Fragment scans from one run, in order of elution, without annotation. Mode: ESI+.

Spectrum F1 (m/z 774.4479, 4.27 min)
strong (>30%): 480.276
medium (5-30%): 126.022 337.256 462.267 463.266 481.282 482.276 498.289 499.289
weak (<5%): 516.305

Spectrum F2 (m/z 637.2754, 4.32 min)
strong (>30%): 177.054
medium (5-30%): 116.071 120.050 141.087 145.025 178.057 187.139 207.064 208.059 231.073 248.129 265.156 466.229 542.251

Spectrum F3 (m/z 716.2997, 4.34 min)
strong (>30%): 716.305
medium (5-30%): 174.055 177.046 207.061 213.125 214.118 237.129 343.205 462.267 536.230 538.283 554.165 554.252 555.244

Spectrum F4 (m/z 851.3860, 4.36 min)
strong (>30%): 177.053 265.154 411.191 441.198
medium (5-30%): 178.060 235.142 236.152 248.125 261.124 266.158 267.157 291.130 412.192 442.205

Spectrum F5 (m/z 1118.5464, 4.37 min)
strong (>30%): 441.202
medium (5-30%): 177.057 265.153 442.161 442.202
weak (<5%): 443.202

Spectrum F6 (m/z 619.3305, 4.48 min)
strong (>30%): 250.107 477.988 540.002 558.021
medium (5-30%): 331.946 353.951 363.187 393.975 413.975 415.973 455.992 476.001 541.010 557.942

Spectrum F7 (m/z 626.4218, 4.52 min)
strong (>30%): 298.212 623.027 624.040 626.424
medium (5-30%): 115.084 185.127 198.124 199.176 216.134 227.172 311.195 513.336 541.017 608.422

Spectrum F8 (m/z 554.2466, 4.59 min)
strong (>30%): 554.243
medium (5-30%): 116.070 148.003 163.152 249.158 267.166 298.189 395.251 439.273 502.276 536.232
weak (<5%): 413.263 463.269 500.228

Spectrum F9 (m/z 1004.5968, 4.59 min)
strong (>30%): 374.243 489.305
medium (5-30%): 177.056 190.046 207.062 229.153 230.152 261.159 334.088 352.100 375.246 462.256 482.279 490.307

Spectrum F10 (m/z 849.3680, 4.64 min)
strong (>30%): 177.053 323.094 439.185 585.222 615.236
medium (5-30%): 147.041 178.058 207.064 411.191 413.273 440.192 586.229 587.231 616.240

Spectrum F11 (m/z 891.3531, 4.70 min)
strong (>30%): 177.056 291.133
medium (5-30%): 162.052 207.066 292.133 381.131 382.144 387.156 413.127 415.141 434.158 565.208 579.179 580.188

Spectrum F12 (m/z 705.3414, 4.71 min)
strong (>30%): 208.060
medium (5-30%): 102.057 126.021 149.065 162.055 165.093 190.047 192.068 209.068 215.138 331.099 462.267 463.267 480.272

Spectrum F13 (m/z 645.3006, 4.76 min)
strong (>30%): 147.044 177.053 234.106 322.208 498.261
medium (5-30%): 181.049 191.069 204.098 235.112 305.188 468.252 469.255 480.246 499.264

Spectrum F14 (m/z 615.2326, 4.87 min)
strong (>30%): 145.026 177.054 439.181
medium (5-30%): 89.036 116.072 133.102 165.086 178.056 245.070 246.112 298.109 359.190 387.194 440.194

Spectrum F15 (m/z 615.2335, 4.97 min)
strong (>30%): 177.055
medium (5-30%): 145.013 145.031 163.111 165.089 177.021 178.059 197.145 205.152 207.062 250.117 323.087 439.188 468.271

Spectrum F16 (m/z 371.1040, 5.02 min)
strong (>30%): 228.046
medium (5-30%): 91.056 140.051 145.106 167.074 182.058 209.061 229.053 230.039
weak (<5%): 128.986 167.055 224.115 245.945 300.044

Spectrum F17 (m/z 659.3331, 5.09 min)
strong (>30%): 177.052
medium (5-30%): 145.027 147.996 148.061 165.093 178.059 181.047 257.162 319.053 325.112 341.126 342.117 358.195 454.201

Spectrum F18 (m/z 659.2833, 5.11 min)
strong (>30%): 177.051
medium (5-30%): 145.024 149.098 165.089 166.097 185.127 236.098 245.190 291.137 427.339 427.366 483.313 486.252 615.170

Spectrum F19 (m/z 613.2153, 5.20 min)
strong (>30%): 177.053
medium (5-30%): 145.030 173.130 178.054 246.113 378.108 420.139 437.170 438.172
weak (<5%): 199.144 257.202 341.190 441.179 610.376

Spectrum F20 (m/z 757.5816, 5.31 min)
strong (>30%): 361.282 379.294
medium (5-30%): 90.056 167.067 213.121 237.157 239.142 273.181 329.146 344.253 362.287 363.280 365.287 380.297

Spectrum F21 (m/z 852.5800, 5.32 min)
strong (>30%): 361.281 379.295
medium (5-30%): 229.154 344.261 359.230 362.286 380.298
weak (<5%): 246.146 365.320 381.304 401.277

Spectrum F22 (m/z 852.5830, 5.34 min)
strong (>30%): 361.285 379.293 380.300
medium (5-30%): 246.155 273.185 362.286 363.288 365.311 381.306
weak (<5%): 344.249 359.235

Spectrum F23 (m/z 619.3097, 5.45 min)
strong (>30%): 477.987 540.010 558.012 619.308
medium (5-30%): 289.940 331.954 351.963 393.972 395.960 413.977 415.971 455.988 475.995 541.012

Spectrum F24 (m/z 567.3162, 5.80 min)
strong (>30%): 198.090 226.084
medium (5-30%): 151.075 199.091 227.092 339.172
weak (<5%): 148.003 170.098 191.102 205.120

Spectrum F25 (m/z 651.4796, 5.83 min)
strong (>30%): 337.234
medium (5-30%): 125.095 141.024 145.106 147.040 165.088 175.156 217.157 335.214 338.236 439.332 439.356 473.322 474.333

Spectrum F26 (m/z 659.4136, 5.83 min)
strong (>30%): 659.413
medium (5-30%): 110.072 126.055 199.019
weak (<5%): 91.056 97.031 118.087 130.077 159.080 277.223 279.206 293.212 463.281 657.360

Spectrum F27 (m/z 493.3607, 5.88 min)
strong (>30%): 250.177
medium (5-30%): 109.103 133.095 147.047 187.085 199.179 251.177 266.172 276.179 301.089 320.207 349.211 362.141 419.237

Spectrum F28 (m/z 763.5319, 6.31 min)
strong (>30%): 393.259
medium (5-30%): 391.246 393.207 394.260
weak (<5%): 392.248 395.276

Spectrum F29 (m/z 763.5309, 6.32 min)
strong (>30%): 391.244 393.258
medium (5-30%): 392.254 394.261

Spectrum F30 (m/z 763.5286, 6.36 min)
strong (>30%): 391.244 393.261
medium (5-30%): 147.112 152.093 184.076 199.104 303.140 349.226 392.248 394.263
weak (<5%): 243.127 251.105 389.224 478.225

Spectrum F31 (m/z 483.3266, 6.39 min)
strong (>30%): 184.072
medium (5-30%): 104.107 125.000 299.258 308.293
weak (<5%): 309.292

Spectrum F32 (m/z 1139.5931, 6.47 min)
strong (>30%): 520.335 521.342
medium (5-30%): 104.106 319.227 367.331 520.247 542.322 543.318 1139.598
weak (<5%): 184.074 313.282

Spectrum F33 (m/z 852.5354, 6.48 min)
strong (>30%): 104.106 483.244 542.317 543.323
medium (5-30%): 120.085 252.285 269.193 278.135 484.250 485.244 542.261 544.336
weak (<5%): 184.074 487.308

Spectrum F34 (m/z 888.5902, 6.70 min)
strong (>30%): 518.321
medium (5-30%): 104.107 459.249 519.325 520.323
weak (<5%): 460.251

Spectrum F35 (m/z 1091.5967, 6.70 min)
strong (>30%): 496.337
medium (5-30%): 104.106 184.074 497.341 498.340 518.320
weak (<5%): 519.332

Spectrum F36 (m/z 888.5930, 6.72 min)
strong (>30%): 104.108 518.321 519.322
medium (5-30%): 279.232 459.247 460.245 496.326 518.241 520.322
weak (<5%): 187.072 349.275 394.301 771.459

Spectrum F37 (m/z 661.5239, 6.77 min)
strong (>30%): 279.230
medium (5-30%): 95.087 109.101 121.098 137.131 147.118 165.126 243.209 261.217 279.190 280.239 297.243 298.242 485.363

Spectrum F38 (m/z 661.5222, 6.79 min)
strong (>30%): 279.230 297.247
medium (5-30%): 155.105 173.125 179.143 243.209 261.219 262.219 280.230 297.205 311.257 329.269 483.378 485.346

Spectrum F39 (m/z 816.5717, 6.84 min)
strong (>30%): 485.261 544.336
medium (5-30%): 104.107 105.110 486.267 545.343

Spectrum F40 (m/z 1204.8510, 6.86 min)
strong (>30%): 544.336
medium (5-30%): 522.363 545.341
weak (<5%): 485.271 523.349 546.324

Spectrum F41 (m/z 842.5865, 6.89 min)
strong (>30%): 104.107 544.339
medium (5-30%): 485.263 486.265 544.274 545.340
weak (<5%): 184.071

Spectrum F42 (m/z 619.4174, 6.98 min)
strong (>30%): 477.991 540.005 558.013
medium (5-30%): 151.076 269.999 288.988 351.960 391.974 393.976 413.980 415.978 441.338 455.977 475.990

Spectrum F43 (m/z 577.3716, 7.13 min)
strong (>30%): 137.059 161.060 177.089 191.104
medium (5-30%): 138.061 141.019 178.091 189.086 192.110 203.069 233.080 277.073 279.079 467.357

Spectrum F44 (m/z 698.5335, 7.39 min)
strong (>30%): 346.272 375.252
medium (5-30%): 346.204 347.219 347.269 348.215 376.251
weak (<5%): 349.236

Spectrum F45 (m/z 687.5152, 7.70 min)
strong (>30%): 333.239 377.265
medium (5-30%): 167.090 171.102 177.124 214.137 272.081 310.186 332.092 334.242 335.243 378.300 396.337 683.485

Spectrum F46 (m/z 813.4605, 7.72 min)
strong (>30%): 337.272 377.265
medium (5-30%): 95.084 184.073 245.227 263.237 338.275 375.243 378.272 387.159 388.159 393.256 413.174 443.181

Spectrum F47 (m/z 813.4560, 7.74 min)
strong (>30%): 337.274 377.267
medium (5-30%): 184.074 245.221 263.234 338.272 378.267 387.156 388.172 393.071 413.173 414.187 445.171 459.342

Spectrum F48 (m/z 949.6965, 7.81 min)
strong (>30%): 383.369 384.371
medium (5-30%): 125.131 163.149 203.181 217.192 243.212 245.225 263.237 337.274 401.374 599.105
weak (<5%): 81.070 242.852

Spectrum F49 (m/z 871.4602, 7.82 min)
strong (>30%): 377.266 378.270
medium (5-30%): 123.112 129.093 203.124 379.282 410.213 520.253
weak (<5%): 130.064 163.887 194.116 309.236 378.220 651.398

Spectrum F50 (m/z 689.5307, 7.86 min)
strong (>30%): 377.265
medium (5-30%): 331.222 332.225 335.256 336.257 378.269

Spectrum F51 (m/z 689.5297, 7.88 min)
strong (>30%): 377.265
medium (5-30%): 332.226 335.255 378.269
weak (<5%): 336.262

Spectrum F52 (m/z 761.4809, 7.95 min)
strong (>30%): 761.484
medium (5-30%): 184.070 404.292 717.477
weak (<5%): 116.078 155.106 209.161 252.192 323.190 398.204 403.276 448.286 646.419 665.449

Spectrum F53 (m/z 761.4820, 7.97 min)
strong (>30%): 761.486
medium (5-30%): 184.072 664.438
weak (<5%): 89.062 95.085 133.089 229.124 287.269 353.210 437.191 602.399 665.464 666.426 717.470

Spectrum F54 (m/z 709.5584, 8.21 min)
strong (>30%): 353.266 379.280
medium (5-30%): 354.268 380.285
weak (<5%): 355.266

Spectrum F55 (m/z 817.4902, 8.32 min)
strong (>30%): 379.280 380.285
medium (5-30%): 136.122 389.177 390.173 415.194 416.189 443.183 445.205 446.204
weak (<5%): 184.081 185.096 377.267 445.130

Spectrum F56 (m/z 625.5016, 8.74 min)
strong (>30%): 622.030 623.030
medium (5-30%): 279.228 455.988 477.991 540.004 541.002
weak (<5%): 621.909

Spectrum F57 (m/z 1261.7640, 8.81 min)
strong (>30%): 366.139
medium (5-30%): 204.085 366.098 367.144 368.146 572.520
weak (<5%): 813.245

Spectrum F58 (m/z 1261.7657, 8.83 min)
strong (>30%): 366.140
medium (5-30%): 186.078 204.085 367.137

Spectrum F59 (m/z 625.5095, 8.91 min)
strong (>30%): 622.028
medium (5-30%): 455.990 477.984 540.005 558.006 623.030
weak (<5%): 245.945

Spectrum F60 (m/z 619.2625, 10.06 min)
strong (>30%): 477.990 540.003 558.015
medium (5-30%): 289.940 331.950 351.959 365.976 393.970 395.036 413.954 415.975 455.975 476.010 617.503

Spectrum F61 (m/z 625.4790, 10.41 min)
strong (>30%): 622.026 623.042
medium (5-30%): 163.118 244.081 250.916 265.086 267.941 349.959 353.926 414.963 415.986 477.921 540.002 559.003

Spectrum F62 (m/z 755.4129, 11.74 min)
strong (>30%): 639.490 640.497
medium (5-30%): 138.887 140.076 157.124 174.120 313.191 317.995 503.318 641.498 737.519

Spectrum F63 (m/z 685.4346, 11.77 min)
strong (>30%): 685.435
weak (<5%): 552.320

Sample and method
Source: Mus musculus
MS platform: maXis
Preparation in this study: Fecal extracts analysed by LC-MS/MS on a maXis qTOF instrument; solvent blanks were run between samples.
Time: 24 hours
Treatment: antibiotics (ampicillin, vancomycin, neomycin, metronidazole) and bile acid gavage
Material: feces
Method: maXis qTOF, LC-MS/MS
Study: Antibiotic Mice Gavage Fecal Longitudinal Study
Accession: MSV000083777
